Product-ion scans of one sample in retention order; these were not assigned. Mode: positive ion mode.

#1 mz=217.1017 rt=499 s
80.9464[13] | 82.9436[5] | 90.9758[5] | 148.9153[5] | 171.0892[6] | 171.9500[7] | 176.1139[8] | 198.1817[7] | 217.1041[100]

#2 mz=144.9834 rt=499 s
85.0399[5] | 104.0429[10] | 121.9664[100] | 131.9579[15] | 144.9818[18]

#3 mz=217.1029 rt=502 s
80.9488[7] | 90.9758[9] | 158.0669[6] | 158.9626[5] | 178.0948[7] | 217.1054[100]

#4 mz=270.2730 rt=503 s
135.0040[22] | 137.0955[26] | 148.0901[54] | 152.0063[20] | 163.1526[26] | 167.0764[21] | 178.9628[25] | 184.8859[22] | 230.0527[20] | 230.1411[100] | 231.1453[23] | 232.9821[32]

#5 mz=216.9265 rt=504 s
80.9473[100] | 82.9456[28] | 148.0100[26] | 149.0942[36] | 159.0951[24] | 160.0861[29] | 163.1010[49] | 174.1011[20] | 177.0881[35] | 178.1341[42] | 191.1235[21] | 193.1161[38] | 215.1246[19]

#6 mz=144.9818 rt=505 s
104.0407[5] | 121.9666[100] | 131.9621[14] | 144.9827[22]

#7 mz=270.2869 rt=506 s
80.9470[26] | 82.9465[35] | 125.0991[41] | 126.0666[20] | 148.0887[59] | 149.0457[23] | 188.1026[26] | 211.0051[18] | 211.0710[23] | 213.1170[21] | 221.2161[23] | 229.1304[26] | 230.1400[100] | 231.1301[21] | 256.1174[22]

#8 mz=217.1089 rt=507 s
80.9476[11] | 90.9765[6] | 133.0796[8] | 160.0851[7] | 171.0107[6] | 175.0973[7] | 176.0793[11] | 199.0960[6] | 217.1074[100]

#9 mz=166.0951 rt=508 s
81.0405[4] | 83.0556[2] | 84.0456[6] | 96.0702[3] | 124.0876[100] | 125.0898[10] | 142.9670[3] | 148.0850[6] | 148.8135[2] | 149.0818[3] | 151.0090[2]

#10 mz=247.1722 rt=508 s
123.0818[5] | 124.0868[100] | 125.0868[14] | 126.1385[4] | 132.0781[5] | 148.0714[5] | 148.0862[11] | 149.0932[4] | 165.1155[5] | 189.1144[13] | 191.0147[4] | 206.1443[7] | 230.1139[3] | 247.1709[11]

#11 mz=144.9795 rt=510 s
85.0674[5] | 86.0469[6] | 104.0488[19] | 119.9704[4] | 121.9650[100] | 131.9598[7] | 144.9784[21]

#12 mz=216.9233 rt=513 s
80.9496[78] | 90.9771[100] | 120.0727[22] | 125.1086[38] | 133.0763[33] | 149.0844[24] | 173.0678[22] | 203.1108[25]

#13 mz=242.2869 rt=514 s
107.9661[7] | 117.0412[9] | 140.0869[7] | 158.0699[5] | 184.8859[17] | 216.1239[5] | 225.9103[9] | 242.2837[100]

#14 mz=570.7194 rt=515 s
77.0076[5] | 87.0436[6] | 157.1177[6] | 173.0749[5] | 186.1192[5] | 188.0967[5] | 189.9985[6] | 191.0117[7] | 253.0614[5] | 259.9502[8] | 274.0868[7] | 280.8274[6] | 310.3022[6] | 315.2008[5] | 331.1857[6] | 338.1029[5] | 399.9334[7] | 564.3976[5] | 566.4890[8] | 567.3544[14] | 569.2032[7] | 570.7202[100]

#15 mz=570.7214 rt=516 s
81.0297[16] | 93.0295[6] | 117.0909[12] | 170.0334[7] | 174.9849[6] | 175.1383[12] | 184.8840[7] | 195.1106[5] | 215.1411[11] | 232.0719[5] | 267.1778[7] | 282.0823[6] | 284.8049[8] | 302.7126[7] | 326.8126[5] | 351.9307[5] | 360.2555[6] | 404.7560[6] | 431.8894[5] | 448.7079[5] | 451.2843[6] | 570.7181[100]

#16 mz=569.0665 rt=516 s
81.0232[34] | 87.0439[84] | 101.0871[48] | 116.9729[44] | 158.9615[73] | 168.0392[40] | 184.8952[40] | 202.1163[70] | 226.9535[100] | 247.8271[48] | 284.8019[47] | 284.8280[40] | 291.0789[38] | 296.8949[53] | 297.1086[38] | 309.1234[38] | 310.3124[40] | 336.9310[40] | 381.2202[38] | 455.8229[38] | 497.3485[66] | 505.6794[47]

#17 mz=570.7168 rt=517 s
81.0312[8] | 101.0695[4] | 116.0823[5] | 139.0743[5] | 175.1348[11] | 186.1219[9] | 215.1487[12] | 233.1709[7] | 247.8298[7] | 248.1624[7] | 261.1321[6] | 273.1826[5] | 313.2031[10] | 324.8048[5] | 336.9267[5] | 351.2354[5] | 409.2690[5] | 424.7282[5] | 527.3450[5] | 538.7936[6] | 563.3514[5] | 570.7196[100]

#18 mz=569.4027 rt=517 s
81.0263[39] | 117.0936[100] | 157.1010[39] | 184.8862[58] | 213.1051[46] | 215.1434[38] | 267.1791[51] | 273.1867[40] | 282.2789[39] | 286.8679[49] | 289.9784[42] | 292.1765[47] | 302.2157[62] | 327.1775[40] | 346.7789[40] | 413.7922[39] | 422.3315[43] | 496.8228[44] | 503.0878[42] | 563.3872[46] | 567.3163[46] | 567.8447[53]

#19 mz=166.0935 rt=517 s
83.0597[3] | 84.0438[2] | 107.0592[4] | 108.0610[2] | 121.0818[2] | 123.0926[2] | 124.0865[88] | 125.0690[8] | 125.0887[5] | 148.0893[10] | 149.0718[2] | 149.0899[2] | 150.0656[4] | 151.0119[2] | 166.0973[100]

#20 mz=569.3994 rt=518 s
81.0307[100] | 117.0888[40] | 162.9071[48] | 169.0348[34] | 175.1275[71] | 181.0126[37] | 186.1219[47] | 190.9028[35] | 215.1821[38] | 216.9230[53] | 226.0366[41] | 233.1796[44] | 265.1776[37] | 267.1573[37] | 267.1828[67] | 273.1741[39] | 286.8582[69] | 352.7975[41] | 430.9213[36] | 510.8950[43] | 563.3931[45] | 567.2748[44]

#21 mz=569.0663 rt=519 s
81.0315[24] | 102.0996[15] | 117.0903[100] | 139.0812[21] | 175.1351[29] | 186.1194[21] | 215.1442[44] | 226.9527[17] | 233.1763[33] | 247.8266[24] | 273.1870[34] | 284.8196[29] | 310.3084[21] | 368.7878[20] | 393.2240[23] | 446.2885[19] | 487.3250[18] | 563.3886[27] | 565.8997[20] | 566.5783[20] | 567.4264[20]

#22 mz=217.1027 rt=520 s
80.9441[38] | 81.0492[7] | 82.9422[13] | 90.9753[16] | 134.0726[9] | 147.0643[6] | 147.0970[12] | 148.1079[6] | 151.0971[5] | 173.0825[8] | 176.0912[9] | 178.0961[7] | 188.1177[5] | 200.0935[5] | 217.1042[100]

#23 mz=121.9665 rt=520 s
106.0644[14] | 121.9646[100]

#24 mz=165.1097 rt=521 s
96.0785[3] | 107.0572[5] | 108.0714[5] | 120.0702[2] | 123.0883[5] | 124.0858[100] | 125.0872[7] | 134.0612[4] | 147.0945[3] | 148.0842[13] | 149.0737[5] | 150.1217[2] | 165.1118[38]

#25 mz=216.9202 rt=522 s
80.9489[100] | 90.9744[45] | 91.0544[37] | 157.1003[55] | 160.1111[49] | 173.9884[43] | 214.1561[35]

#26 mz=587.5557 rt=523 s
117.0901[57] | 131.0687[51] | 152.9648[59] | 184.8862[55] | 233.1694[94] | 235.1682[55] | 243.0644[55] | 264.2624[61] | 281.0818[78] | 285.9507[100] | 352.1562[57] | 352.8925[59] | 360.3246[65] | 371.9385[63] | 385.1831[51] | 393.9611[51] | 420.9578[59] | 453.1856[59] | 489.3127[63] | 494.8871[51] | 496.9006[59] | 586.0372[96]

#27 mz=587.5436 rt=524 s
90.9744[10] | 101.0923[10] | 135.0977[9] | 152.9678[16] | 175.0914[9] | 184.8934[8] | 185.8914[9] | 193.0885[9] | 194.1135[11] | 198.1170[9] | 235.9634[9] | 236.9842[10] | 241.9448[9] | 275.2027[11] | 306.7646[10] | 330.0284[9] | 475.9948[15] | 487.2918[9] | 494.9088[10] | 539.7697[10] | 585.4477[11] | 587.5479[100]

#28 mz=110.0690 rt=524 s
97.0103[25] | 97.1008[8] | 106.0121[9] | 110.0713[100]

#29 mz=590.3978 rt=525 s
90.9756[7] | 158.9728[7] | 184.8867[17] | 215.1474[9] | 226.9495[8] | 244.1735[8] | 248.1642[8] | 302.8261[9] | 316.9695[7] | 320.8683[8] | 371.2470[7] | 388.8580[11] | 494.8921[6] | 550.9629[7] | 553.8675[8] | 587.3827[12] | 587.4355[11] | 587.4947[20] | 587.5475[100] | 588.3748[11] | 588.5543[45] | 590.3975[90]

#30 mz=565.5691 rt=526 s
125.0467[10] | 165.0535[10] | 184.8857[24] | 226.9513[11] | 243.0390[7] | 281.3031[26] | 282.2782[94] | 283.2829[28] | 297.0374[8] | 299.3044[7] | 300.3036[8] | 307.1532[7] | 309.3258[22] | 310.3106[100] | 310.8105[7] | 327.3359[32] | 328.2292[8] | 404.7584[8] | 431.8966[11] | 482.9330[10] | 562.3219[17] | 563.3828[32]

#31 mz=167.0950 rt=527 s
84.0434[4] | 85.0389[2] | 96.0805[2] | 107.0630[4] | 109.0735[4] | 124.0866[100] | 125.0685[9] | 125.0886[8] | 142.9637[2] | 148.0860[2] | 149.0880[2] | 150.0654[5] | 150.0922[2] | 151.0106[8] | 167.0988[15]

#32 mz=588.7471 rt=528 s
81.0312[54] | 117.0884[71] | 175.1364[100] | 184.8874[25] | 186.1221[83] | 187.1245[25] | 215.1467[74] | 228.8145[25] | 233.1833[38] | 244.1668[92] | 247.8297[35] | 248.1644[26] | 252.8764[39] | 273.1859[53] | 371.2357[23] | 524.3416[25] | 558.0214[26] | 585.4577[20] | 585.5233[26] | 586.0494[88]

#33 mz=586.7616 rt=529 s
81.0303[35] | 88.9999[23] | 117.0900[88] | 157.1062[35] | 175.1324[76] | 184.8878[49] | 186.1242[67] | 215.1490[100] | 233.1781[39] | 244.1658[45] | 247.8321[56] | 265.1980[32] | 272.1837[24] | 284.1785[32] | 302.7130[34] | 313.1975[25] | 351.2281[24] | 447.2964[36] | 458.4671[26] | 558.0222[45] | 567.1620[22] | 583.3966[45]

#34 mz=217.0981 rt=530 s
80.9465[7] | 90.9769[5] | 94.0620[5] | 150.9375[7] | 175.0804[6] | 175.1378[6] | 177.1081[5] | 191.0971[6] | 217.1019[100]

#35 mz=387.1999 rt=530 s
80.9448[7] | 111.0420[6] | 147.0141[7] | 168.0418[5] | 169.0371[6] | 184.8897[13] | 191.0054[6] | 216.9135[6] | 218.9214[5] | 220.9564[12] | 245.8324[7] | 252.8726[9] | 255.1163[5] | 269.9527[7] | 293.1856[6] | 301.1367[6] | 341.2173[10] | 342.7692[6] | 385.2083[5] | 385.2567[14] | 385.2882[15] | 387.2024[100]

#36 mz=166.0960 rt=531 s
81.0401[3] | 84.0426[4] | 124.0863[100] | 125.0910[6] | 148.0849[5] | 166.0967[96]

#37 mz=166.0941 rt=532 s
81.0416[8] | 84.0421[3] | 103.0649[2] | 107.0590[3] | 108.0683[3] | 123.0998[3] | 124.0873[93] | 125.0866[6] | 148.0829[8] | 149.0781[4] | 166.0967[100]

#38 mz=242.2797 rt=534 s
85.0978[25] | 97.0632[27] | 107.9696[31] | 152.9642[23] | 155.1830[37] | 158.9683[39] | 173.9786[45] | 184.8841[25] | 193.1765[100] | 200.0709[36] | 213.1146[23] | 213.9707[25] | 214.9808[49] | 216.8668[23]

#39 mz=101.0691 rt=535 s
83.0858[5] | 84.0879[2] | 101.0701[100]

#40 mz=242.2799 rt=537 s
80.9527[73] | 87.9747[67] | 90.9642[67] | 173.9947[100] | 174.0187[52] | 184.8872[58] | 186.9919[67] | 187.1011[70] | 187.1217[70] | 201.1236[79] | 202.8943[58] | 203.0777[48] | 226.1345[61]

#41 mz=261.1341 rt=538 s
161.0960[66] | 178.0942[62] | 192.0696[100] | 195.9691[69] | 202.0925[56] | 202.1166[56] | 218.1335[50]

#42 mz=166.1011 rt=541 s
80.9501[2] | 83.0602[3] | 84.0419[2] | 107.0517[3] | 123.0736[2] | 124.0864[100] | 125.0719[4] | 125.0874[4] | 148.0886[9] | 149.0733[5] | 149.0934[3] | 150.0710[3] | 159.0903[3] | 166.0980[84]

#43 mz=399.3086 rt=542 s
80.9360[4] | 82.9446[5] | 87.9598[5] | 90.9750[10] | 107.9653[7] | 137.0786[4] | 179.0622[5] | 184.8854[19] | 233.8827[4] | 239.1263[5] | 263.2000[4] | 263.9563[5] | 266.9082[5] | 273.0298[4] | 282.0761[6] | 284.8156[6] | 284.8787[4] | 300.8162[5] | 333.2063[7] | 397.2941[9] | 397.3316[6] | 399.3070[100]

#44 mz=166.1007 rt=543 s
82.0233[2] | 84.0468[3] | 96.1016[3] | 109.0754[2] | 124.0872[98] | 125.0766[9] | 128.0319[2] | 138.0970[3] | 148.0854[4] | 149.0789[4] | 150.0686[2] | 166.0975[100]

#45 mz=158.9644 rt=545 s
90.9296[5] | 90.9760[100] | 118.0664[10] | 143.0601[11]

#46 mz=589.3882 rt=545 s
128.9494[3] | 153.0863[3] | 171.0332[3] | 195.9698[3] | 203.1299[3] | 206.0338[3] | 226.9539[3] | 233.0266[5] | 277.0524[3] | 293.1049[3] | 310.2147[4] | 315.8673[3] | 329.9603[3] | 331.9628[3] | 390.3423[3] | 494.8929[5] | 558.1091[3] | 584.7383[3] | 587.4387[7] | 587.5511[100] | 587.7177[3] | 589.3839[6]

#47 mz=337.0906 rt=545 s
123.0770[33] | 145.0472[31] | 152.0067[56] | 169.0334[100] | 184.8893[41] | 234.1166[25] | 261.2571[34] | 277.0638[34] | 282.1304[25] | 291.1652[38] | 295.1697[38] | 296.0934[36] | 296.1394[31] | 333.6956[30] | 335.1989[39] | 335.3114[31]

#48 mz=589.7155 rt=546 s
90.9768[8] | 101.0678[3] | 152.9563[3] | 167.0824[2] | 168.0387[2] | 189.0725[3] | 200.1171[4] | 244.1620[2] | 284.9312[3] | 293.1586[2] | 296.8989[3] | 310.8317[2] | 317.8780[3] | 349.1696[2] | 358.9667[2] | 368.9619[3] | 371.2325[3] | 472.9149[2] | 578.3969[3] | 587.5482[100] | 588.1365[2] | 589.7182[18]

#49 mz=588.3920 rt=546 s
80.9467[43] | 82.9431[40] | 87.0457[46] | 101.0914[52] | 132.9794[45] | 158.9598[55] | 182.0583[46] | 195.9718[60] | 203.1305[43] | 226.9520[71] | 244.1664[54] | 289.7020[43] | 295.8379[49] | 300.9452[63] | 352.9102[48] | 359.9447[43] | 409.9425[43] | 421.1119[48] | 422.9756[43] | 494.8727[43] | 585.4273[43] | 586.0494[100]

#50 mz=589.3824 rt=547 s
90.9729[4] | 184.8878[6] | 185.8969[3] | 191.0165[3] | 195.9669[3] | 198.9582[2] | 217.9321[3] | 242.9368[3] | 335.8927[3] | 337.1039[3] | 352.8072[3] | 352.8968[7] | 353.0515[3] | 386.8840[3] | 395.9720[3] | 399.9314[3] | 553.3433[3] | 586.3740[4] | 587.3306[3] | 587.5486[100] | 587.7736[3] | 589.3868[17]

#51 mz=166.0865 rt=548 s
84.0428[15] | 107.0092[2] | 109.0432[2] | 120.0869[3] | 122.0741[2] | 123.0966[2] | 124.0860[100] | 125.0880[12] | 126.0567[2] | 148.0874[10] | 149.0756[4] | 162.0078[2]

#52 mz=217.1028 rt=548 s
80.9476[33] | 82.9438[4] | 90.9761[16] | 109.0464[3] | 124.0814[3] | 138.1055[4] | 148.1101[3] | 149.1110[4] | 161.0969[3] | 172.1144[3] | 175.0832[3] | 177.1094[3] | 178.1416[3] | 201.1109[3] | 217.1061[100]

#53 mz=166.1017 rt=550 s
84.0431[5] | 110.0609[3] | 124.0865[100] | 125.0699[4] | 125.0880[4] | 147.1038[3] | 148.0855[11] | 153.8960[2]

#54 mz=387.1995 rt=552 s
89.0567[6] | 123.0825[5] | 148.0068[8] | 152.0020[7] | 169.0277[8] | 178.0090[5] | 216.9190[9] | 239.1187[7] | 252.0111[5] | 252.8740[16] | 299.0555[7] | 320.8524[9] | 321.0134[7] | 322.0152[4] | 339.3621[5] | 341.2054[6] | 342.0253[5] | 345.1081[5] | 352.8036[5] | 385.2192[5] | 385.2585[28] | 387.1965[100]

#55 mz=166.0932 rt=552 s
83.0623[3] | 98.0543[2] | 107.0601[7] | 107.0850[2] | 123.0706[2] | 124.0868[100] | 125.0658[9] | 125.0862[16] | 138.0997[2] | 140.0880[3] | 143.9895[2] | 148.0872[20]

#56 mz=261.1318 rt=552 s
90.9752[9] | 100.1176[9] | 177.1201[6] | 206.1189[7] | 209.9161[4] | 211.1471[7] | 218.1016[6] | 261.1303[100]

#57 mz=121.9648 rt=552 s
103.9574[12] | 121.9664[100]

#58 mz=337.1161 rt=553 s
85.0997[32] | 90.9748[23] | 109.1001[21] | 123.0445[23] | 124.0838[23] | 127.0318[18] | 133.9898[32] | 166.1602[19] | 168.0407[25] | 169.0320[85] | 189.0907[18] | 197.0840[26] | 213.1125[21] | 218.9169[31] | 243.1476[21] | 267.1269[16] | 267.9728[19] | 276.0305[20] | 317.2070[19] | 319.1621[25] | 335.1786[100]

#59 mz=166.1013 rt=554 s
83.0597[6] | 84.0458[5] | 107.0577[3] | 124.0861[91] | 125.0691[9] | 125.1064[2] | 148.0880[8] | 166.0983[100]

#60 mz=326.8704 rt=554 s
87.9787[7] | 90.9759[100] | 104.9924[7] | 121.1003[7] | 145.0991[6] | 155.9645[8] | 158.9639[50] | 164.0693[6] | 165.1087[7] | 171.9950[7] | 184.8871[6] | 189.0556[10] | 190.9093[15] | 191.0158[14] | 193.0926[8] | 194.1178[5] | 207.1407[6] | 229.0450[6] | 307.2413[8] | 325.1313[9] | 325.1581[26] | 325.2757[7]

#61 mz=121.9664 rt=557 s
81.0420[9] | 104.0491[13] | 121.9646[100]

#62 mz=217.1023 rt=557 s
80.9472[20] | 82.9445[4] | 90.9748[22] | 146.0824[3] | 173.9872[3] | 175.0947[2] | 176.0825[2] | 176.1205[5] | 191.0224[3] | 199.0589[2] | 199.0872[4] | 201.1274[3] | 217.1029[100]

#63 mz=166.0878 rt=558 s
76.0240[3] | 82.0143[3] | 83.0598[2] | 84.0453[4] | 96.0799[3] | 107.0581[2] | 124.0859[100] | 125.0846[11] | 126.1032[3] | 127.0396[2] | 148.0750[2] | 149.0878[2]

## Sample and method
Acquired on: impact
Preparation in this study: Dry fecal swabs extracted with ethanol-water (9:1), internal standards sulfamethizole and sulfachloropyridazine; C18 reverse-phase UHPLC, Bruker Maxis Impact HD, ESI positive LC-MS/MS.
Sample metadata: method: C18 reverse phase, ESI positive, Maxis Impact HD; run type: standard
Dataset: Malawi Legume Study
